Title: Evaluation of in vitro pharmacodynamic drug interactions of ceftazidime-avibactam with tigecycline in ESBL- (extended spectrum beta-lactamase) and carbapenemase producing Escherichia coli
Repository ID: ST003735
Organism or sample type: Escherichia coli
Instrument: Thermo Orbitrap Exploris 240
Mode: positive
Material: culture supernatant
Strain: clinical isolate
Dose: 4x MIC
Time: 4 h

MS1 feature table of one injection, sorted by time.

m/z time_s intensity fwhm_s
98.0599 354 1.6e5 16
251.1137 354 5.8e4 5
684.2019 354 3.4e4 34
287.1541 354 3.2e4 17
282.1446 354 3.1e4 40
125.1071 354 2.9e4 19
266.1573 354 2.8e4 12
212.1108 355 3.0e4 6
320.1601 355 2.9e4 9
76.0755 356 1.3e5 5
253.1180 356 3.3e4 12
582.5922 356 2.9e4 11
133.0985 357 3.3e4 8
378.2021 357 3.1e4 16
207.0875 357 3.0e4 31
370.2699 357 2.9e4 29
131.1177 358 1.0e6 11
130.0497 358 5.6e5 58
114.0912 358 1.8e5 6
214.1185 358 3.7e4 61
102.0912 358 3.4e4 9
129.0738 358 3.0e4 18
74.0599 359 5.8e5 6
166.0813 359 3.4e4 9
100.0756 359 5.5e5 35
332.2176 359 1.3e5 8
237.1232 359 1.3e5 6
452.2504 359 3.2e4 5
229.1003 359 2.9e4 15
106.0497 360 2.5e5 13
575.4905 360 3.5e4 10
151.0569 360 2.8e4 12
76.0392 361 3.6e5 12
141.1133 361 1.3e5 65
239.1136 361 6.7e4 7
318.2020 362 1.9e5 7
707.4900 362 1.1e5 15
314.2183 362 8.9e4 6
356.1580 362 7.7e4 4
664.4560 362 4.0e4 17
74.0599 363 6.6e5 5
473.2506 363 3.9e4 76
139.1228 363 3.2e4 10
188.6312 364 2.9e4 6
397.2554 365 9.1e4 18
90.0548 366 1.4e6 19
74.0600 366 5.3e5 7
320.1713 366 1.4e5 6
168.0766 366 3.4e4 19
122.0711 366 3.2e4 7
286.1758 367 7.3e4 8
374.2758 367 6.5e4 14
138.0548 367 6.1e4 9
112.1120 367 3.2e4 9
226.1548 368 8.8e5 6
209.1283 368 8.3e4 6
283.1649 368 2.8e4 47
281.1492 369 6.6e5 6
216.1360 369 2.8e5 7
877.5830 369 4.6e4 7
319.1052 369 4.4e4 4
151.0350 369 3.6e4 31
751.6648 369 3.3e4 5
95.0603 369 3.3e4 32
279.0929 369 3.1e4 28
70.0637 370 2.2e5 7
141.0657 370 1.7e5 7
60.0555 370 6.2e4 6
388.2914 370 3.7e4 12
125.9860 370 3.3e4 12
350.1741 371 8.0e5 6
382.2003 371 3.4e5 7
388.1300 371 1.6e5 5
175.1187 371 1.5e5 9
372.1562 371 1.5e5 5
169.1333 371 1.1e5 9
173.1283 371 9.8e4 20
498.3029 371 8.3e4 6
253.0946 371 6.6e4 6
564.3052 371 6.6e4 4
438.2707 371 6.3e4 19
151.0571 371 4.7e4 5
274.1759 371 4.4e4 8
276.2108 371 3.7e4 11
104.0527 372 6.9e5 8
156.0720 372 1.7e5 6
195.0875 372 1.4e5 5
61.0105 372 9.4e4 5
206.0245 372 9.1e4 13
285.1748 372 6.5e4 13
312.1775 372 6.4e4 8
244.1653 372 5.9e4 23
276.1551 372 4.9e4 49
140.0704 372 4.6e4 58
190.0506 372 3.6e4 10
145.1051 372 3.5e4 7
186.1235 372 3.5e4 63
138.0484 372 3.3e4 7
103.0582 372 3.1e4 40
878.5862 372 3.1e4 6
227.1024 373 1.1e5 13
263.0823 373 7.6e4 7
204.2262 373 3.4e4 11
234.1447 373 3.2e4 13
212.1030 373 3.2e4 47
295.1761 373 6.6e4 13
228.4185 373 6.5e4 20
151.0575 373 4.8e4 9
288.2027 373 3.0e4 7
145.1082 374 9.7e4 6
121.0646 374 7.0e4 6
581.5719 374 3.9e4 47
306.1478 375 7.6e4 6
126.0772 375 4.2e4 4
122.0992 375 3.8e4 54
414.1726 375 3.4e4 5
147.1126 376 5.8e5 172
148.0773 376 4.2e4 6
374.2284 376 3.8e4 5
203.1026 376 3.0e4 21
208.1079 376 2.9e4 29
74.0963 377 2.8e5 4
480.3527 377 4.3e4 15
306.1533 378 3.6e4 52
116.0732 379 1.2e5 11
255.1337 379 3.8e4 56
122.0858 379 3.1e4 7
133.0316 380 5.9e5 99
106.0497 380 1.7e5 5
367.2013 380 4.1e4 17
132.0653 381 1.2e6 8
104.0705 381 1.1e6 45
74.0963 382 2.9e5 5
98.0599 382 1.5e5 23
74.0599 383 5.8e5 28
146.1174 383 1.0e5 7
194.1286 383 3.4e4 27
125.9860 383 3.2e4 40
117.0765 383 3.2e4 9
123.0849 384 3.7e5 6
115.0865 385 7.6e5 10
84.0806 385 2.8e5 30
106.0497 385 1.9e5 5
122.0843 385 9.7e4 8
148.0774 385 6.0e4 18
209.1031 385 3.0e4 17
279.1336 385 6.1e4 46
227.1752 385 3.6e4 20
294.1809 385 3.2e4 39
160.0967 385 2.9e4 22
286.1758 386 9.9e5 6
122.0631 386 3.8e4 15
116.0540 387 4.2e4 8
292.1370 387 4.2e4 44
314.2185 387 4.1e4 6
167.0814 387 3.5e4 52
292.1654 388 6.5e4 7
708.5106 388 4.0e4 45
348.2028 388 3.9e4 10
324.1317 388 3.6e4 5
570.4567 388 3.6e4 32
182.1174 388 3.0e4 5
75.0632 389 3.8e4 18
195.1490 389 3.5e4 74
449.2393 389 2.9e4 11
259.1110 389 2.8e4 11
132.0653 390 1.2e6 6
98.0599 390 1.4e5 9
204.1422 390 6.6e4 15
200.1140 390 5.4e4 5
179.0926 390 3.0e4 18
253.1543 390 3.0e4 19
239.1137 391 3.1e5 7
106.0497 391 2.0e5 7
341.2068 391 3.7e4 73
204.2262 391 3.7e4 14
228.1453 392 1.4e5 6
320.1600 392 2.9e4 15
609.6030 392 2.8e4 30
166.0812 393 3.1e4 32
259.2013 393 2.9e4 21
271.1286 393 2.8e4 9
582.5924 394 3.4e4 33
132.0653 395 1.1e6 5
84.0806 395 2.7e5 17
237.1231 395 2.5e5 7
228.4185 395 5.4e4 12
106.0497 397 1.7e5 8
275.1059 397 3.4e4 28
195.0875 397 3.0e4 21
494.8111 398 7.3e4 6
305.1494 398 3.0e4 29
470.8112 399 5.6e4 4
273.1267 399 3.3e4 71
180.1130 399 3.0e4 110
116.0885 399 4.2e4 23
132.0990 399 3.7e4 5
452.3942 400 3.8e4 32
263.1423 401 4.7e4 169
96.0443 401 3.3e4 35
